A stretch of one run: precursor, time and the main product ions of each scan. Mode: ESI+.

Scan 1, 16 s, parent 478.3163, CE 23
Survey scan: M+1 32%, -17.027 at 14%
57.033 83
83.046 91
145.910 85
197.097 100
356.894 94

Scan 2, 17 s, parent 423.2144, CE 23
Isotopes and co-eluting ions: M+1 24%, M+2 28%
95.104 6
136.837 5
183.946 6
228.968 8
257.187 6
287.770 6
385.129 6
423.213 100

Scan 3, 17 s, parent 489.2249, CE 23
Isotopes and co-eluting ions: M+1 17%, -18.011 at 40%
72.861 5
80.176 6
90.619 5
93.763 6
132.428 6
142.722 6
295.780 5
365.505 5
435.922 6
489.225 100

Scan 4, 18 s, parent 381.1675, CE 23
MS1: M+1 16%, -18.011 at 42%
50.263 6
61.437 6
79.768 5
101.275 7
109.302 6
117.762 6
120.133 6
120.893 6
169.668 6
381.168 100

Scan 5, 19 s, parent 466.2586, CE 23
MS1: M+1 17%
51.465 94
54.864 100
55.723 90
81.077 90
87.385 88
153.800 87
185.676 93
229.391 91
305.017 100
342.861 94

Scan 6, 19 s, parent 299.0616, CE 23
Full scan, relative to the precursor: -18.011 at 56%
63.960 59
107.925 59
225.128 100
266.081 59

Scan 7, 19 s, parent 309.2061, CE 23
55.074 77
88.978 100
220.009 75
251.748 80
259.895 85
269.280 79

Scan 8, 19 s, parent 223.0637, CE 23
112.850 13
169.116 15
181.192 17
184.125 14
202.089 29
223.064 100

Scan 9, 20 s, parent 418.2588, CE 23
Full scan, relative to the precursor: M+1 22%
72.920 87
82.081 95
90.920 78
114.841 100

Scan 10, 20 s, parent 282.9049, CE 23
51.001 23
51.990 27
62.980 25
64.986 25
137.157 28
154.194 26
228.972 100

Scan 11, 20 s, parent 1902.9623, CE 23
163.875 51
176.221 58
178.986 52
202.089 100
292.317 60
296.718 54
610.041 55
666.570 57
1747.986 61
1870.059 72

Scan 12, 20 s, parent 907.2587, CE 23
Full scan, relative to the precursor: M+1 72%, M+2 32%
150.970 73
190.186 74
228.969 100
429.086 78
429.403 63
493.693 88
571.377 74
598.315 69
717.858 63
880.450 69

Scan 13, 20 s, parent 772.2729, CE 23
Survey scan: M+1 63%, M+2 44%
141.874 35
185.801 30
202.089 61
228.972 100
380.361 35

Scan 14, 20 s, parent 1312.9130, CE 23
168.984 60
180.962 59
202.089 100
238.048 60
317.875 61
334.807 53
564.406 66
624.689 56
780.708 64

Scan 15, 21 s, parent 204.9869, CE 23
88.978 16
202.089 26
204.987 100

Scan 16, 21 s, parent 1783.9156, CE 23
157.117 77
175.865 78
186.165 79
279.631 87
378.433 83
767.932 84
929.882 77
973.838 79
1162.822 100
1173.461 81

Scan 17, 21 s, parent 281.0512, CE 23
60.986 25
89.913 23
201.045 27
202.089 48
227.861 27
281.051 100

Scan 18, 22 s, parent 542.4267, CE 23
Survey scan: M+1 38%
101.029 91
107.144 86
115.944 76
119.875 83
180.921 96
262.229 100
391.176 87
402.668 91

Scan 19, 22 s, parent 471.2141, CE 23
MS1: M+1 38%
54.494 14
90.591 17
103.581 16
124.232 13
137.210 14
202.066 27
239.494 15
242.137 18
263.586 14
471.214 100

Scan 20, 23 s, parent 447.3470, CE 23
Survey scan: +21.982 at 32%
86.045 99
159.206 96
159.871 100
201.902 99
334.378 86
400.945 100
417.965 98
429.227 95

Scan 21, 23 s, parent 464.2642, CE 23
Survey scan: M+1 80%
68.081 82
108.952 73
110.060 74
128.086 74
139.832 78
228.971 100

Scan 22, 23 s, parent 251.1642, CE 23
57.034 14
67.092 11
70.066 12
76.038 11
135.080 23
160.074 12
230.947 12
240.989 13
242.761 13
251.164 100

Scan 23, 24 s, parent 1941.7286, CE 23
162.790 52
187.055 55
202.089 100
246.686 49
378.503 51
448.392 53
552.769 49
626.153 54
712.127 55
1477.121 54

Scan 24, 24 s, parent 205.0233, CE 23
56.915 9
80.057 9
88.978 24
172.999 9
176.992 11
205.023 100

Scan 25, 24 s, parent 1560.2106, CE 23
234.838 73
261.606 75
992.114 100
1502.683 93

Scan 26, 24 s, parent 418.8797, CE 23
76.867 63
87.563 48
124.249 49
202.089 100
216.442 50

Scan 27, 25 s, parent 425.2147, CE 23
56.909 27
73.082 29
87.907 25
130.882 23
131.173 27
201.111 29
228.968 31
342.751 29
359.201 26
425.216 100

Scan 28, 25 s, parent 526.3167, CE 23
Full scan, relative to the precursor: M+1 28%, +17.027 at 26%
82.940 55
200.853 58
202.089 100
394.750 57
470.220 51

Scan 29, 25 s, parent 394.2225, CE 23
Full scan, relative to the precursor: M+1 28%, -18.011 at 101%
97.888 52
103.090 54
134.024 61
198.025 52
202.089 100
294.961 59
337.010 48

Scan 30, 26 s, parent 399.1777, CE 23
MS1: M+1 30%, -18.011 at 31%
63.957 2
92.002 3
93.858 2
94.099 2
99.012 2
105.984 3
330.982 2
399.177 100

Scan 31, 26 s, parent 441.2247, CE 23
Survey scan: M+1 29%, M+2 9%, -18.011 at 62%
133.979 3
193.205 4
211.872 3
228.965 7
367.104 3
441.224 100

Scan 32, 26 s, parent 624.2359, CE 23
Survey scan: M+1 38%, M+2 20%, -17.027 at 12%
150.809 55
202.089 100
218.762 57
278.033 52
390.813 61

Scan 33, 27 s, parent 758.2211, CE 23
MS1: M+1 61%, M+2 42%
149.045 17
221.085 18
281.050 35
299.062 100
341.018 19
355.070 51
359.029 43
415.037 60
429.088 60
503.107 69

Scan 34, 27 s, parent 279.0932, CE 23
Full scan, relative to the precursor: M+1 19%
99.948 5
177.072 6
189.946 5
229.884 4
279.093 100

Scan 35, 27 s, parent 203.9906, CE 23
179.971 19
203.991 100

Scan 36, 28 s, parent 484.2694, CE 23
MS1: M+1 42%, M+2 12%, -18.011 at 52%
59.893 23
338.857 25
463.738 21
484.276 100

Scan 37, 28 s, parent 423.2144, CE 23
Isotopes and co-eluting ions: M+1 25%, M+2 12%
68.939 5
79.884 6
81.973 5
202.089 9
228.966 7
244.854 6
295.821 5
423.214 100

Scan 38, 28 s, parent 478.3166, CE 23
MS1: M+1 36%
130.882 59
202.066 100
214.997 47
389.192 57
409.679 55

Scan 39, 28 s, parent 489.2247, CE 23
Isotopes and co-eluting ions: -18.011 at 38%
90.099 5
104.940 5
136.996 5
137.925 5
179.940 5
202.066 10
452.392 5
489.224 100

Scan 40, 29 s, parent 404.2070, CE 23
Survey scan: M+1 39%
53.905 51
81.892 70
85.110 61
169.059 57
169.220 59
174.855 59
188.834 56
202.089 100
228.961 92

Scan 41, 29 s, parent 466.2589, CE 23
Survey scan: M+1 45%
56.494 74
81.112 81
93.811 84
94.381 100
95.451 80
116.180 75
118.530 76
139.942 76
170.318 90
249.166 76

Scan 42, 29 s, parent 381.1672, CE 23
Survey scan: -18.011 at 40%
52.923 5
88.978 5
139.103 5
159.815 5
203.816 5
312.153 6
381.167 100

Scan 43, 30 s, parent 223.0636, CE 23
57.067 17
141.180 15
202.078 100
203.017 15
203.082 19
223.063 88

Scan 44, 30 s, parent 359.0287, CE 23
58.624 17
64.350 17
65.623 17
74.557 19
93.661 21
94.601 19
104.469 19
200.238 19
202.077 100
294.212 18

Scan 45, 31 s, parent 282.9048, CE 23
59.919 20
61.078 18
170.025 19
202.078 100
203.210 19

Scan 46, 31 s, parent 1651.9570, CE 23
162.489 20
172.716 22
176.919 19
193.383 22
202.078 100
214.093 21
257.219 21
270.847 20
630.305 22
961.587 21

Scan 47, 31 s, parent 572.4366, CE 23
88.978 21
91.900 17
101.083 18
157.105 17
171.061 19
202.078 100
228.961 24
440.501 19

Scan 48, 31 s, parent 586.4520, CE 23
82.876 18
161.815 16
175.068 19
181.846 18
187.055 20
202.078 100
203.082 24
302.322 17
359.301 20
396.436 20

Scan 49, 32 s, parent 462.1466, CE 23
75.928 12
75.963 12
124.115 13
152.881 12
153.847 12
169.060 15
170.871 14
202.078 100
203.082 16
318.823 12

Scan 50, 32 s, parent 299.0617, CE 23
125.162 16
202.077 100
225.127 27
228.964 37
256.067 16
272.862 17
299.061 16

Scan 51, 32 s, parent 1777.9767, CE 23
162.500 20
187.382 17
202.078 100
276.959 18
800.238 18
1702.796 24

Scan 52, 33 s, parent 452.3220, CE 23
88.978 100
181.186 67
186.773 74
210.069 67
210.909 71
249.027 72
307.942 67
387.389 70
436.426 68

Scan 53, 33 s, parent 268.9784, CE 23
51.556 94
53.632 88
54.857 96
71.492 89
77.090 93
80.149 90
95.793 97
114.064 89
164.522 100
246.406 89

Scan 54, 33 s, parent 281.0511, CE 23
50.438 27
59.811 29
61.304 30
61.541 26
106.374 28
107.704 30
119.793 28
252.672 30
281.051 100

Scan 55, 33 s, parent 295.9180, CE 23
60.934 89
99.134 89
144.128 86
217.180 73
245.166 82
272.843 100

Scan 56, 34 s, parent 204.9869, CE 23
130.151 13
157.150 13
202.089 27
204.987 100

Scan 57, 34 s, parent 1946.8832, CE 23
152.730 65
202.053 72
273.402 72
369.382 70
369.962 73
880.767 84
917.331 100
935.668 82
1571.908 84
1678.231 77

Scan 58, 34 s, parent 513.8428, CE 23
68.085 51
69.130 54
81.835 49
92.291 48
99.841 53
102.684 59
127.531 48
147.595 48
183.544 48
202.089 100

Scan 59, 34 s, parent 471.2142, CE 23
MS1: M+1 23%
70.888 16
73.046 19
86.911 18
159.804 20
202.089 31
320.322 18
471.215 100

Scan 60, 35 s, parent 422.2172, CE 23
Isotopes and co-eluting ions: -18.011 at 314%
57.031 93
64.932 100
65.055 100
313.095 94
359.132 86

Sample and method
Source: Homo sapiens
MS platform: Thermo Orbitrap Exploris 240
Sample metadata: time: 72 hours post infection; treatment: mock infection; material: cultured fibroblast cells; strain: HFF-hTERT fibroblasts; sample source: Primary human fibroblast cells (HFF)
Project: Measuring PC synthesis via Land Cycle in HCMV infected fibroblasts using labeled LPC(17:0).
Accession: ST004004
